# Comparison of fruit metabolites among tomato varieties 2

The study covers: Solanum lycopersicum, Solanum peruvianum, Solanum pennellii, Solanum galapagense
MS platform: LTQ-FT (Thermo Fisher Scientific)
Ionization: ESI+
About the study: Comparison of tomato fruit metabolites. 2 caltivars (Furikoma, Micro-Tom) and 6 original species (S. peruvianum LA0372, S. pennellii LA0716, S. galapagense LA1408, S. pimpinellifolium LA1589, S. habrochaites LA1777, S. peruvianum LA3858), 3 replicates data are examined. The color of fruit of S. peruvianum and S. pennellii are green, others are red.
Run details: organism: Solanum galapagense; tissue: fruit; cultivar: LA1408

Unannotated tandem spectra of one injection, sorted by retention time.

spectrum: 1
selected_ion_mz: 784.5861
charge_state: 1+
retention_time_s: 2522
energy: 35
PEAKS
369.372 0.07
499.883 0.19
502.185 0.59
503.375 0.70
504.256 0.20
506.530 0.19
520.227 1.00
521.121 0.16
522.472 0.34
524.252 0.27
553.613 0.43
559.699 0.40
572.010 0.16
599.573 0.44
601.253 0.23
671.450 0.35
672.285 0.12
708.412 0.29
722.578 0.39
744.282 0.31
760.743 0.11
765.729 0.47
767.427 0.28

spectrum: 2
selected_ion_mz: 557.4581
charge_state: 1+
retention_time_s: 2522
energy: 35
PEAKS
317.357 0.05
327.253 0.04
339.307 0.05
369.377 0.05
383.397 0.05
387.371 0.09
397.401 0.05
401.364 0.06
405.225 0.07
409.338 0.05
415.303 0.15
423.427 0.13
429.364 0.04
433.405 0.06
437.420 0.07
445.473 0.05
451.470 0.06
473.494 0.08
487.505 0.15
503.438 0.15
521.431 0.92
539.369 1.00

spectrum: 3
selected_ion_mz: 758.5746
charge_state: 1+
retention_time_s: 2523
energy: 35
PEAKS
419.384 0.10
478.555 0.67
496.283 0.15
502.368 1.00
543.506 0.08
617.607 0.10
646.424 0.15

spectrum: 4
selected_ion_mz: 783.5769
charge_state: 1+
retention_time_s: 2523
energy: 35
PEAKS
502.435 1.00
503.433 0.95
520.407 0.67
521.221 0.27
521.856 0.10
527.190 0.10
553.770 0.46
599.613 0.10
600.391 0.11
638.512 0.11
671.493 0.11
723.732 0.11
761.063 0.17
765.117 0.13

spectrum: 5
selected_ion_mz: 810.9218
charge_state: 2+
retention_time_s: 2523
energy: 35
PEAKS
666.065 0.13
680.061 0.52
680.875 0.04
722.586 0.18
727.736 0.07
736.577 1.00
737.450 0.10
788.094 0.19
793.210 0.09
994.484 0.04
1065.488 0.09
1066.493 0.05
1164.487 0.17
1165.540 0.11
1221.524 0.09
1222.616 0.05

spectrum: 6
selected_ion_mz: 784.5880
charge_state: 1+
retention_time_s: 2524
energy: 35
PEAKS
301.205 0.51
443.215 0.39
484.522 0.08
500.405 0.26
502.408 0.87
503.655 0.47
504.564 1.00
506.303 0.14
507.557 0.43
520.530 0.90
521.484 0.71
522.554 0.47
524.151 0.37
560.051 0.45
583.354 0.29
601.032 0.54
601.793 0.21
618.377 0.15
643.607 0.45
656.513 0.55
686.229 0.09
701.775 0.17
748.763 0.22

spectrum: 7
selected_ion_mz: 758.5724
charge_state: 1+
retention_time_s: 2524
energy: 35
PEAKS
478.406 0.21
496.311 1.00
497.016 0.06
502.442 0.71
504.746 0.06
575.545 0.09
680.835 0.09
740.368 0.16

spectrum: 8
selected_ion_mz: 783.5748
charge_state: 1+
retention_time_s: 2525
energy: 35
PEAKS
443.186 0.11
495.880 0.59
502.389 0.79
503.278 1.00
520.422 0.52
521.629 0.57
550.022 0.46
580.106 0.27
600.608 0.18
628.902 0.26
641.491 0.21
671.418 0.08
712.023 0.10
774.341 0.25

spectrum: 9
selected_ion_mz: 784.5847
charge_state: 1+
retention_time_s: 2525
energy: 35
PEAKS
386.949 0.16
441.335 0.14
448.158 0.35
478.351 0.22
502.563 0.97
504.519 0.11
520.499 0.07
521.101 0.67
522.310 1.00
560.205 0.20
599.789 0.10
601.565 0.13
615.039 0.09
732.107 0.21
744.568 0.40
766.380 0.13

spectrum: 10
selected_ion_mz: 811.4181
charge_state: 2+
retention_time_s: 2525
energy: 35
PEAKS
666.285 0.13
680.271 0.58
681.026 0.15
723.006 0.18
728.486 0.05
736.789 1.00
737.411 0.30
788.384 0.16
789.122 0.11
794.010 0.09
995.363 0.05
1066.545 0.07
1164.533 0.06
1165.517 0.21
1166.515 0.06
1221.404 0.05
1222.566 0.11
1223.584 0.05

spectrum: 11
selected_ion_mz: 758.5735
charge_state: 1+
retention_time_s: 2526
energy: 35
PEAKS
395.295 0.22
478.403 0.13
479.048 0.14
496.361 1.00
502.291 0.44
520.230 0.05
575.472 0.17
617.561 0.13
722.347 0.23

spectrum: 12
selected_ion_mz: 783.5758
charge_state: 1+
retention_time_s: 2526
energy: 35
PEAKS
444.048 0.18
459.309 0.08
502.417 0.76
503.356 0.42
505.481 0.30
520.438 1.00
521.411 0.48
599.327 0.11
671.554 0.14
683.714 0.05
717.245 0.46
722.778 0.06

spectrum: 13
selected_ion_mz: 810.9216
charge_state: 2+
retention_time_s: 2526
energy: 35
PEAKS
666.063 0.14
680.129 0.54
680.956 0.05
722.642 0.15
736.532 1.00
737.409 0.10
788.078 0.21
793.003 0.05
793.702 0.05
994.389 0.04
1065.426 0.06
1164.522 0.19
1165.496 0.10
1221.471 0.07

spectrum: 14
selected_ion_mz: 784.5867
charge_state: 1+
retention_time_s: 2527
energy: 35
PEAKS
348.217 0.29
441.469 0.24
501.307 0.05
502.116 0.55
502.718 0.57
503.451 1.00
504.591 0.53
520.681 0.94
521.395 0.36
522.327 0.10
601.425 0.12
609.645 0.33
622.635 0.09
637.861 0.40
643.680 0.35
656.455 0.06
699.487 0.23
756.233 0.34

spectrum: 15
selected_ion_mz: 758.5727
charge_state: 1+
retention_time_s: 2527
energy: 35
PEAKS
478.294 1.00
496.238 0.26
502.339 0.72
573.336 0.27
575.502 0.16
739.098 0.18
747.034 0.19

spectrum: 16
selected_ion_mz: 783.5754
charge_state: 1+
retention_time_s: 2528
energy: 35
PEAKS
311.232 0.11
374.454 0.19
381.369 0.06
464.195 0.05
502.485 0.93
503.421 0.15
520.415 1.00
521.152 0.18
525.238 0.13
559.395 0.32
600.273 0.10
652.175 0.09
765.115 0.09
765.852 0.09

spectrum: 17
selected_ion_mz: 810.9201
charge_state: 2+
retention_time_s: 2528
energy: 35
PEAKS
308.259 0.05
665.818 0.15
666.587 0.14
679.846 0.49
680.509 0.32
722.607 0.23
727.706 0.11
728.458 0.06
736.282 1.00
737.060 0.75
788.064 0.38
788.998 0.04
793.191 0.10
794.069 0.09
994.419 0.07
1065.286 0.12
1066.456 0.09
1164.484 0.32
1165.479 0.21
1166.581 0.05
1221.530 0.14
1222.585 0.05

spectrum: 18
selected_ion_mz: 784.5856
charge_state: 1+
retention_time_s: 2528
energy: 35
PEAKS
322.029 0.10
422.186 0.12
500.554 0.70
502.234 0.63
503.284 1.00
504.302 0.97
507.684 0.04
520.395 0.60
521.424 0.06
522.365 0.62
524.525 0.09
601.369 0.22
611.560 0.17
643.170 0.10
654.278 0.22
671.303 0.07
751.722 0.11
765.837 0.18
766.964 0.08

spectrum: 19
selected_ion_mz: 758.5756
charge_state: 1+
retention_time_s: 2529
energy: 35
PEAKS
423.067 0.17
437.098 0.07
478.508 0.53
496.412 1.00
502.407 0.39
520.591 0.18
585.392 0.10
617.351 0.09
670.708 0.10
722.718 0.14
739.890 0.04

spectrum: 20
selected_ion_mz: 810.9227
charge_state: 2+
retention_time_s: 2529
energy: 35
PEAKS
666.073 0.22
680.036 0.83
680.867 0.09
722.645 0.21
727.653 0.07
736.310 1.00
736.971 0.92
787.832 0.13
788.602 0.15
792.706 0.05
793.510 0.12
801.567 0.06
994.460 0.07
1065.363 0.15
1066.496 0.07
1164.466 0.28
1165.451 0.16
1221.543 0.14
1222.573 0.08

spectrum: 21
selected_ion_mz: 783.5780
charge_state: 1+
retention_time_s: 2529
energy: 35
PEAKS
502.602 0.58
503.442 0.48
521.523 0.71
554.193 0.45
558.548 1.00
600.715 0.06
642.520 0.29

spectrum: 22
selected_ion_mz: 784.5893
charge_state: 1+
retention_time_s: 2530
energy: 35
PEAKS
455.488 0.13
502.266 0.59
503.402 0.48
504.299 0.25
520.266 0.28
521.391 0.06
547.540 0.12
553.745 1.00
599.552 0.44
643.458 0.75
671.165 0.42
729.480 0.13
741.541 0.14

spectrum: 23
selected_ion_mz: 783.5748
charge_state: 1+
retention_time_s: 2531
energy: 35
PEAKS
445.682 0.08
499.487 0.10
502.567 1.00
520.179 0.66
521.508 0.99
554.104 0.74
600.615 0.33
616.348 0.78
662.240 0.33
723.307 0.17
752.006 0.24

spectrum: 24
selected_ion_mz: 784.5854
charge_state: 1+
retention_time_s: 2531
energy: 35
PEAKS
447.317 0.12
500.515 0.19
502.298 0.65
503.588 0.29
504.541 0.53
506.414 0.12
520.245 1.00
522.431 0.54
524.253 0.21
559.214 0.33
565.184 0.17
601.664 0.45
622.668 0.28
643.769 0.86
701.726 0.11
751.951 0.28
777.581 0.10

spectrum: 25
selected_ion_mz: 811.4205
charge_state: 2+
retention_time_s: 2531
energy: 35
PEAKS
666.189 0.13
680.250 0.49
680.987 0.17
722.958 0.16
728.043 0.07
736.756 1.00
737.472 0.34
788.466 0.23
793.671 0.11
802.224 0.04
1066.486 0.07
1164.645 0.09
1165.534 0.18
1166.542 0.06
1221.476 0.04
1222.551 0.07

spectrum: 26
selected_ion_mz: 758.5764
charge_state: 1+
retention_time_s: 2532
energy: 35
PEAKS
478.484 0.28
496.482 0.79
502.382 1.00
520.538 0.14
564.184 0.06
573.465 0.10
575.482 0.17
604.411 0.10
617.437 0.07
705.571 0.08
716.376 0.08

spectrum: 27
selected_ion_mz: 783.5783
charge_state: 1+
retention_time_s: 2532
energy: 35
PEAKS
265.175 0.14
445.997 0.26
452.802 0.07
502.301 1.00
502.995 0.78
520.281 0.74
521.435 0.73
523.043 0.27
526.670 0.22
529.606 0.21
558.838 0.16
559.473 0.39
600.310 0.12
615.831 0.25
670.576 0.12
694.401 0.33
723.685 0.12

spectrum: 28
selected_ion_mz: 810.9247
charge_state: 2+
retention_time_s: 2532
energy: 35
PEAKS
665.778 0.06
666.456 0.06
679.793 0.31
680.461 0.25
722.291 0.08
723.144 0.08
727.934 0.06
736.503 1.00
737.383 0.08
788.074 0.17
793.433 0.05
994.419 0.04
1065.400 0.07
1066.495 0.04
1164.484 0.16
1165.521 0.08
1221.535 0.07
1222.582 0.05

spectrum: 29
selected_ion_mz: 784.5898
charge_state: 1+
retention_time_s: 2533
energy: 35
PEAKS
366.189 0.08
415.066 0.07
502.527 1.00
503.650 0.49
504.612 0.25
520.443 0.11
521.599 0.13
522.363 0.44
531.328 0.08
531.956 0.08
535.469 0.05
553.628 0.21
577.171 0.09
601.331 0.14
643.210 0.04
656.533 0.10
724.266 0.07
739.912 0.21

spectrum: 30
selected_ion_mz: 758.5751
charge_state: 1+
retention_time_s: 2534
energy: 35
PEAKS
478.508 0.12
496.303 0.16
502.301 1.00
520.297 0.07
573.419 0.06
575.647 0.11
604.844 0.10
630.587 0.24
